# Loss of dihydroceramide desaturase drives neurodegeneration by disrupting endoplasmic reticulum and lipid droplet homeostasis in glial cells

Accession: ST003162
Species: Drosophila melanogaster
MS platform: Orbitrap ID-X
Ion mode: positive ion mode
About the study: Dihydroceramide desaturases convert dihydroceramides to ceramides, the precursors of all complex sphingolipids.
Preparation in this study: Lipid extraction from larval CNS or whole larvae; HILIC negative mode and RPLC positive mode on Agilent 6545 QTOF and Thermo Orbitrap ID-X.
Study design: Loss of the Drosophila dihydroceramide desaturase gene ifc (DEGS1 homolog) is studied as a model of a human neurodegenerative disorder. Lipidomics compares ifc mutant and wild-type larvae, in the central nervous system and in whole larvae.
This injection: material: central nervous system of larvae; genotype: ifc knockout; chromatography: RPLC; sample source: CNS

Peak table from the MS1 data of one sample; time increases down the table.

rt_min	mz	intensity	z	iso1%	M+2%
3.40	679.482	4.4e4	-	-	-
3.40	541.731	3.9e4	-	-	-
3.41	222.029	6.5e4	-	-	-
3.41	397.993	1.5e5	-	-	-
3.41	380.337	1.1e5	-	-	-
3.41	210.134	1.1e5	-	-	-
3.41	408.893	9.9e4	-	-	-
3.41	555.293	9.8e4	-	-	-
3.41	918.774	6.4e4	-	-	-
3.41	335.279	6.3e4	-	-	-
3.41	430.875	5.9e4	-	-	-
3.41	353.939	5.7e4	-	-	-
3.41	203.081	4.7e4	-	-	-
3.41	352.306	4.7e4	-	-	-
3.41	434.855	4.5e4	-	-	-
3.41	1161.776	4.5e4	-	-	-
3.41	573.303	4.2e4	-	-	-
3.41	794.979	4.1e4	-	-	-
3.43	1122.736	1.4e5	-	-	-
3.43	431.909	8.5e4	-	-	-
3.43	1167.794	5.3e4	-	-	-
3.43	802.741	5.3e4	-	-	-
3.44	621.470	1.8e5	-	-	-
3.44	634.452	1.6e5	-	-	-
3.44	621.465	1.3e5	-	-	-
3.44	704.531	1.1e5	-	-	-
3.44	792.568	4.5e4	-	-	-
3.45	1276.717	6.4e4	-	-	-
3.45	1314.666	5.7e4	-	-	-
3.45	531.408	5.5e4	-	-	-
3.46	203.086	1.8e5	-	-	-
3.46	422.873	4.1e4	-	-	-
3.46	757.774	2.1e5	-	-	-
3.46	465.904	1.9e5	-	-	-
3.46	427.829	1.7e5	-	-	-
3.46	810.686	1.6e5	-	-	-
3.46	779.756	1.5e5	1	15	-
3.46	625.774	1.4e5	-	-	-
3.46	771.903	1.3e5	-	-	-
3.46	449.811	1.3e5	-	-	-
3.46	694.780	1.2e5	-	-	-
3.46	940.756	1.1e5	-	-	-
3.46	446.873	1.0e5	-	-	-
3.46	1298.700	8.7e4	-	-	-
3.46	450.905	8.2e4	-	-	-
3.46	423.857	7.5e4	-	-	-
3.46	933.740	7.5e4	-	-	-
3.46	273.955	7.2e4	-	-	-
3.46	277.927	6.8e4	-	-	-
3.46	955.720	6.6e4	-	-	-
3.46	1254.736	5.9e4	-	-	-
3.46	1321.774	5.6e4	-	-	-
3.46	374.905	5.5e4	-	-	-
3.46	578.872	5.0e4	-	-	-
3.46	1160.687	4.9e4	-	-	-
3.48	647.492	2.5e5	-	-	-
3.48	880.826	2.5e5	-	-	-
3.48	764.792	2.4e5	-	-	-
3.48	660.505	1.9e5	1	65	-
3.48	962.738	1.9e5	-	-	-
3.48	258.279	1.9e5	-	-	-
3.48	453.220	1.8e5	-	-	-
3.48	1100.754	1.7e5	-	-	-
3.48	968.753	1.6e5	-	-	-
3.48	462.845	1.4e5	-	-	-
3.48	384.348	1.3e5	-	-	-
3.48	210.134	1.1e5	-	-	-
3.48	396.332	1.0e5	-	-	-
3.48	225.207	1.0e5	-	-	-
3.48	552.857	9.0e4	-	-	-
3.49	796.542	9.3e4	-	-	-
3.50	632.473	2.3e5	1	38	-
3.50	607.451	2.2e5	-	-	-
3.50	577.386	1.5e5	-	-	-
3.50	590.426	1.5e5	1	28	-
3.50	599.347	1.0e5	-	-	-
3.50	617.437	5.1e4	-	-	-
3.50	1101.848	4.2e4	-	-	-
3.50	430.837	4.1e4	-	-	-
3.50	918.774	3.9e4	-	-	-
3.51	406.280	6.0e4	-	-	-
3.52	576.368	7.6e4	-	-	-
3.52	598.453	6.3e4	-	-	-
3.52	478.293	4.1e4	-	-	-
3.53	603.793	2.7e5	-	-	-
3.53	704.863	2.3e5	-	-	-
3.53	810.686	2.1e5	-	-	-
3.53	427.829	1.9e5	1	26	-
3.53	465.904	1.9e5	-	-	-
3.53	282.906	1.8e5	-	-	-
3.53	757.775	1.8e5	-	-	-
3.53	422.873	1.7e5	-	-	-
3.53	242.917	1.7e5	-	-	-
3.53	271.917	1.6e5	-	-	-
3.53	694.779	1.4e5	-	-	-
3.53	450.904	1.4e5	-	-	-
3.53	273.955	1.4e5	-	-	-
3.53	198.953	1.3e5	-	-	-
3.53	446.873	9.9e4	-	-	-
3.53	423.857	9.9e4	-	-	-
3.53	625.774	9.0e4	-	-	-
3.53	408.893	8.0e4	-	-	-
3.53	222.029	7.6e4	-	-	-
3.53	448.889	7.1e4	-	-	-
3.53	925.885	6.6e4	-	-	-
3.53	274.976	6.0e4	-	-	-
3.53	449.810	5.6e4	-	-	-
3.53	202.925	5.2e4	-	-	-
3.53	304.888	5.1e4	-	-	-
3.53	354.940	4.4e4	-	-	-
3.53	232.929	4.3e4	-	-	-
3.53	293.899	4.2e4	-	-	-
3.53	533.410	1.1e5	-	-	-
3.53	990.736	4.3e4	-	-	-
3.53	1320.682	4.1e4	-	-	-
3.54	968.754	1.5e5	-	-	-
3.54	742.810	1.0e5	-	-	-
3.54	1254.736	8.2e4	-	-	-
3.54	573.957	7.5e4	-	-	-
3.54	1144.717	6.7e4	-	-	-
3.54	1123.829	6.1e4	-	-	-
3.54	1298.699	5.1e4	-	-	-
3.54	408.855	4.8e4	-	-	-
3.54	428.037	4.7e4	-	-	-
3.54	548.380	4.2e4	-	-	-
3.54	412.873	4.0e4	-	-	-
3.54	814.772	3.9e4	-	-	-
3.54	606.422	3.9e4	-	-	-
3.55	560.390	1.5e5	-	-	-
3.55	403.233	8.5e4	-	-	-
3.55	969.848	7.4e4	-	-	-
3.55	617.481	6.8e4	-	-	-
3.55	616.177	5.6e4	-	-	-
3.58	588.447	2.7e5	1	26	-
3.58	532.353	1.6e5	-	-	-
3.58	546.400	1.5e5	1	37	-
3.58	559.395	1.5e5	-	-	-
3.58	616.478	1.5e5	-	-	-
3.58	533.363	8.6e4	-	-	-
3.58	532.428	5.3e4	-	-	-
3.58	924.791	2.4e5	-	-	-
3.58	718.531	5.5e4	-	-	-
3.58	562.395	4.7e4	-	-	-
3.58	704.516	4.2e4	-	-	-
3.58	1314.667	4.1e4	-	-	-
3.58	574.432	3.9e4	-	-	-
3.60	502.374	2.6e5	1	20	-
3.60	515.369	1.5e5	-	-	-
3.60	749.921	1.2e5	-	-	-
3.60	947.867	1.1e5	-	-	-
3.60	453.221	7.0e4	-	-	-
3.60	1292.686	5.9e4	-	-	-
3.60	1160.682	5.7e4	-	-	-
3.60	376.894	5.6e4	-	-	-
3.60	514.374	5.6e4	-	-	-
3.60	530.405	4.9e4	-	-	-
3.60	1182.665	4.7e4	-	-	-
3.60	529.384	4.5e4	-	-	-
3.60	1161.779	4.5e4	-	-	-
3.60	578.873	4.5e4	-	-	-
3.60	616.464	4.0e4	-	-	-
3.60	1474.663	3.9e4	-	-	-
3.60	448.889	3.9e4	-	-	-
3.61	359.207	1.3e5	1	14	-
3.61	489.383	1.1e5	-	-	-
3.61	489.378	9.3e4	-	-	-
3.63	488.325	6.7e4	-	-	-
3.66	603.793	1.5e5	1	11	-
3.66	465.904	1.3e5	-	-	-
3.66	271.917	1.2e5	-	-	-
3.66	810.687	1.2e5	-	-	-
3.66	406.854	1.1e5	-	-	-
3.66	427.829	8.4e4	-	-	-
3.66	470.348	7.8e4	-	-	-
3.66	423.857	6.9e4	-	-	-
3.66	273.955	5.9e4	-	-	-
3.66	312.944	5.3e4	-	-	-
3.66	450.904	5.0e4	-	-	-
3.66	293.899	4.7e4	-	-	-
3.67	486.379	1.2e5	1	18	-
3.67	962.738	1.1e5	-	-	-
3.67	471.342	9.8e4	-	-	-
3.67	233.190	7.3e4	-	-	-
3.67	518.368	5.7e4	-	-	-
3.67	485.358	5.0e4	-	-	-
3.67	704.516	4.2e4	-	-	-
3.67	278.220	4.0e4	-	-	-
3.68	674.505	5.5e4	1	46	-
3.69	902.808	2.5e5	-	-	-
3.69	1078.772	1.5e5	-	-	-
3.69	1100.753	1.3e5	-	-	-
3.69	1122.735	1.2e5	-	-	-
3.69	408.893	1.0e5	-	-	-
3.69	431.909	1.0e5	-	-	-
3.69	940.756	1.0e5	-	-	-
3.69	465.904	9.8e4	-	-	-
3.69	531.408	9.7e4	-	-	-
3.69	1276.718	7.9e4	-	-	-
3.69	282.906	7.8e4	-	-	-
3.69	1056.790	7.5e4	-	-	-
